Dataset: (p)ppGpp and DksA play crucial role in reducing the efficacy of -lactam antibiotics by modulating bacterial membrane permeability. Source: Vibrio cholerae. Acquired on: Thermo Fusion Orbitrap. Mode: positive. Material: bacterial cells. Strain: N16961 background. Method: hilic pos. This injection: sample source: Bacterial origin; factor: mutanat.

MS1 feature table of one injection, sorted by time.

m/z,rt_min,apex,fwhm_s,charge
99.1170,15.20,1.2e4,108,-
572.6773,15.20,4.7e3,69,-
152.8883,15.23,6.0e3,44,-
611.1847,15.23,5.4e3,96,-
292.8541,15.23,4.5e3,23,-
360.7171,15.26,5.1e3,62,-
284.7795,15.26,4.9e3,48,-
310.8203,15.26,4.8e3,37,-
200.8940,15.26,4.4e3,27,-
235.1904,15.29,4.4e3,101,-
239.2006,15.32,5.1e3,9,-
70.0653,15.35,5.1e3,151,-
272.2585,15.35,4.4e3,9,-
141.0911,15.41,4.4e3,46,-
175.1329,15.44,1.0e4,170,-
374.6861,15.44,5.1e3,51,-
402.6680,15.50,6.3e3,108,-
392.2878,15.50,5.4e3,376,-
173.1173,15.50,5.1e3,58,-
139.1118,15.52,6.6e4,80,-
132.1020,15.52,8.3e3,129,-
684.5652,15.52,5.1e3,12,-
263.2492,15.55,9.5e3,25,-
236.8314,15.58,4.6e3,25,-
380.7070,15.61,4.6e3,21,-
122.0601,15.61,4.4e3,80,-
177.1122,15.61,4.4e3,23,-
169.0374,15.64,6.0e3,53,-
213.1486,15.64,4.6e3,51,-
71.0857,15.67,1.6e4,51,-
195.1227,15.67,1.0e4,9,-
450.7207,15.67,5.7e3,76,-
294.7900,15.67,5.2e3,39,-
134.0635,15.67,5.0e3,121,-
170.1288,15.67,4.9e3,168,-
366.7250,15.73,4.5e3,128,-
286.7766,15.79,4.4e3,48,-
195.1228,15.85,8.9e3,18,-
392.6577,15.85,4.6e3,34,-
97.1013,15.85,4.5e3,89,-
276.2533,15.88,6.9e3,9,-
466.1488,15.91,5.6e3,34,-
236.1129,15.91,4.5e3,23,-
167.0485,16.00,7.0e3,145,-
306.2721,16.00,4.7e3,191,-
115.0885,16.00,4.5e3,195,-
168.1231,16.00,4.5e3,99,-
538.1628,16.03,4.8e3,62,-
348.7850,16.03,4.6e3,18,-
485.0735,16.06,6.0e3,92,-
410.7204,16.06,5.6e3,126,-
276.8316,16.12,6.1e3,82,-
243.1955,16.12,4.7e3,12,-
179.1278,16.15,5.1e3,69,-
320.2797,16.15,4.4e3,39,-
351.3300,16.17,4.8e3,124,-
250.8079,16.20,1.4e4,451,-
195.1227,16.23,7.9e3,14,-
362.7145,16.23,4.9e3,51,-
75.0554,16.26,5.7e3,39,-
408.7229,16.26,5.2e3,50,-
282.8397,16.26,4.7e3,16,-
183.0615,16.32,1.3e4,284,-
486.5531,16.32,5.0e3,39,-
169.1223,16.35,7.1e3,259,-
195.1227,16.38,8.8e3,12,-
236.1129,16.38,4.9e3,23,-
115.0948,16.41,5.3e4,569,-
286.7767,16.41,5.6e3,19,-
218.0336,16.44,1.4e4,264,-
266.8392,16.53,4.7e3,83,-
364.3423,16.53,4.5e3,25,-
298.2207,16.53,4.5e3,9,-
200.0230,16.56,6.3e4,307,-
113.0711,16.56,4.9e3,467,-
139.1482,16.59,1.3e4,573,-
123.0846,16.62,4.8e3,46,-
274.2459,16.65,5.5e3,87,-
470.5792,16.65,4.9e3,115,-
429.0889,16.68,9.2e3,46,-
123.0918,16.68,6.5e3,325,-
368.8621,16.68,6.2e3,192,-
351.3300,16.68,6.0e3,32,-
157.0860,16.68,4.4e3,58,-
94.9297,16.71,4.0e4,85,-
176.0230,16.71,1.1e4,202,-
202.0561,16.71,7.9e3,227,-
195.1227,16.74,9.5e3,16,-
183.1380,16.74,5.5e3,103,-
241.2163,16.77,1.0e4,300,-
141.0053,16.77,5.6e3,186,-
466.1486,16.79,6.0e3,46,-
457.2717,16.82,5.9e3,227,-
229.1435,16.82,4.9e3,136,-
239.2006,16.82,4.8e3,69,-
195.1227,16.85,9.3e3,11,-
221.1901,16.85,4.5e3,20,-
114.0663,16.88,5.6e3,53,-
310.3104,16.88,4.7e3,18,-
484.5561,16.88,4.4e3,18,-
483.0760,16.97,1.7e4,316,-
109.1013,16.97,5.1e3,131,-
259.2129,17.03,2.5e4,69,-
116.0166,17.03,1.1e4,353,-
215.1642,17.03,7.3e3,245,-
402.6680,17.03,4.9e3,39,-
352.7619,17.03,4.6e3,18,-
328.7356,17.03,4.5e3,39,-
172.1696,17.03,4.5e3,67,-
218.9432,17.03,4.4e3,16,-
175.1329,17.06,9.7e3,106,-
195.1227,17.06,8.4e3,9,-
186.0431,17.06,5.6e3,229,-
474.6032,17.06,4.8e3,25,-
125.1074,17.12,5.1e3,35,-
144.0656,17.12,4.5e3,128,-
145.1336,17.15,6.0e3,20,-
340.6855,17.15,4.6e3,122,-
310.8203,17.18,4.8e3,92,-
98.9755,17.21,1.4e4,374,-
263.2494,17.21,9.5e3,92,-
143.0815,17.21,4.9e3,21,-
158.9965,17.24,1.1e4,128,-
195.1229,17.24,8.5e3,11,-
269.2112,17.24,7.2e3,96,-
584.6093,17.24,5.2e3,27,-
358.9801,17.24,4.8e3,96,-
297.1688,17.27,3.7e4,76,1
201.0264,17.27,7.3e3,222,-
283.2632,17.27,7.1e3,87,-
294.2914,17.27,6.2e3,73,-
113.0710,17.27,4.9e3,71,-
260.2163,17.27,4.5e3,23,-
296.9276,17.27,4.4e3,156,-
171.1380,17.30,1.4e4,243,-
213.1849,17.30,7.3e3,82,-
485.0736,17.33,4.9e3,50,-
484.5560,17.33,4.5e3,48,-
288.2250,17.36,1.3e4,238,-
195.1227,17.36,8.9e3,12,-
84.0445,17.36,5.0e3,156,-
272.2584,17.39,6.6e3,37,-
158.0125,17.42,5.1e4,202,-
196.9524,17.42,1.3e4,446,-
217.2162,17.42,8.4e3,167,-
227.2006,17.42,7.6e3,161,-
452.3221,17.42,6.9e3,46,-
134.0812,17.42,5.8e3,89,-
112.0758,17.44,7.0e3,67,-
137.1326,17.47,2.6e4,314,1
201.0720,17.47,4.7e3,62,-
136.0758,17.50,6.8e3,128,-
253.1799,17.53,5.0e3,202,-
184.0455,17.56,2.8e4,357,-
126.0550,17.56,5.9e3,57,-
87.0442,17.56,4.9e3,191,-
278.9556,17.59,8.7e3,67,-
141.0911,17.59,6.7e3,90,-
153.0911,17.59,5.3e3,115,-
239.2006,17.59,4.6e3,112,-
195.1227,17.62,9.4e3,12,-
289.1412,17.62,4.8e3,74,-
183.1380,17.62,4.5e3,62,-
287.2217,17.68,6.4e4,309,-
151.1118,17.68,7.0e3,73,-
256.1908,17.68,6.3e3,192,-
238.1802,17.68,4.4e3,27,-
127.1118,17.71,5.9e3,144,-
277.2653,17.74,2.4e4,419,-
89.0599,17.74,1.0e4,126,-
262.9779,17.77,7.4e3,55,-
139.9148,17.80,5.2e3,9,-
274.8266,17.83,4.6e3,51,-
195.1226,17.86,6.4e3,11,-
142.0863,17.86,4.5e3,32,-
272.2221,17.86,4.5e3,50,-
95.0605,17.86,4.4e3,51,-
207.1744,17.89,9.6e3,138,-
484.6530,17.89,5.2e3,14,-
408.7230,17.89,5.0e3,138,-
280.2758,17.89,4.7e3,27,-
195.9771,17.89,4.6e3,64,-
466.1398,17.92,2.3e4,248,1
447.1166,17.92,2.3e4,257,-
305.2516,17.92,1.7e4,193,-
136.1050,17.92,1.2e4,628,-
276.2534,17.92,6.9e3,16,-
372.7462,17.92,6.1e3,158,-
402.6680,17.92,4.9e3,82,-
468.5818,17.92,4.7e3,39,-
446.1195,17.95,3.0e4,261,-
136.0216,17.95,2.6e4,356,-
175.1328,17.95,9.3e3,16,-
160.0455,17.95,8.7e3,177,-
538.1628,17.95,4.5e3,66,-
195.1224,17.98,6.5e3,9,-
237.1697,17.98,4.4e3,23,-
159.1016,17.98,4.4e3,37,-
111.1169,18.01,1.8e4,224,-
234.1337,18.01,7.9e3,128,-
